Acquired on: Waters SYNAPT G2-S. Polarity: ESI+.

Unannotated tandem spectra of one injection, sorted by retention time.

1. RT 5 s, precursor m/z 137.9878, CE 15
99.9615 <100%> | 98.9619 <60%> | 97.1022 <50%> | 97.0135 <54%>

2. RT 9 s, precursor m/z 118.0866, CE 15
118.0866 <100%>

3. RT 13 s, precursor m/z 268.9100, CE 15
264.8048 <81%> | 250.8127 <75%> | 232.1407 <100%> | 230.9597 <50%> | 228.9000 <85%>
212.8703 <69%> | 210.8762 <54%> | 199.8703 <42%> | 194.9326 <81%> | 193.9338 <54%>
168.9063 <96%> | 150.9141 <44%> | 149.9079 <90%> | 148.9228 <81%> | 140.9305 <48%>
136.9896 <42%> | 133.9138 <81%> | 129.0024 <46%>

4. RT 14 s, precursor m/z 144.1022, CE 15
144.4359 <100%> | 144.0807 <33%>

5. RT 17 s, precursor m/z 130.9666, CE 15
72.9361 <100%>

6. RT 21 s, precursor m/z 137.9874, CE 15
97.9707 <100%>

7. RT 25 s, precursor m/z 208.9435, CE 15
193.9294 <21%> | 167.9175 <64%> | 164.0935 <20%> | 150.9096 <16%> | 149.9079 <100%>
138.9649 <35%> | 134.8982 <14%> | 132.9035 <75%> | 130.9102 <24%> | 105.0330 <21%>
104.9560 <15%> | 71.9296 <19%>

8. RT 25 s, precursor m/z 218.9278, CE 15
179.9201 <62%> | 173.9726 <100%> | 171.1968 <43%> | 162.9756 <57%> | 159.8901 <54%>
158.0718 <86%> | 150.9667 <38%> | 136.9278 <59%> | 134.0745 <38%> | 133.9886 <57%>
130.0747 <41%> | 120.0824 <76%> | 114.9598 <95%> | 103.0108 <68%> | 99.9581 <38%>

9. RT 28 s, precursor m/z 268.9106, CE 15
221.8785 <50%> | 217.8342 <58%> | 211.8788 <46%> | 210.8832 <54%> | 208.8980 <85%>
201.9458 <52%> | 195.9099 <46%> | 187.8900 <100%> | 184.2352 <77%> | 182.9340 <69%>
179.9178 <73%> | 156.8920 <77%> | 154.9141 <98%> | 132.9041 <54%> | 127.1609 <54%>
108.0895 <67%> | 104.1184 <89%> | 101.0689 <75%>

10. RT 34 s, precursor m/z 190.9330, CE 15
182.9159 <34%> | 175.0950 <30%> | 154.9341 <23%> | 146.9743 <23%> | 146.9307 <42%>
127.9782 <100%> | 120.9538 <23%> | 116.9318 <72%> | 115.9681 <89%> | 108.9637 <62%>
107.0459 <42%> | 105.0697 <27%> | 100.9346 <25%> | 84.0122 <95%>

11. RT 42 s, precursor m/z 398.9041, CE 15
334.9543 <45%> | 328.0396 <27%> | 309.0211 <23%> | 284.0330 <24%> | 256.9991 <33%>
237.8406 <22%> | 220.8606 <40%> | 219.9747 <22%> | 212.8511 <57%> | 212.8407 <27%>
202.8880 <30%> | 201.9352 <55%> | 201.9289 <23%> | 196.8758 <34%> | 180.9013 <24%>
116.8903 <25%> | 114.8928 <35%> | 112.8964 <100%>

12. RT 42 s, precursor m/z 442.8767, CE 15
396.8603 <47%> | 383.1013 <30%> | 312.9129 <34%> | 292.8823 <29%> | 279.0661 <39%>
274.9686 <61%> | 248.1407 <44%> | 244.8855 <57%> | 234.9675 <43%> | 223.0267 <44%>
212.8437 <98%> | 207.9839 <34%> | 207.0517 <49%> | 202.8907 <34%> | 201.9361 <44%>
196.8625 <37%> | 192.0167 <50%> | 114.8934 <100%>
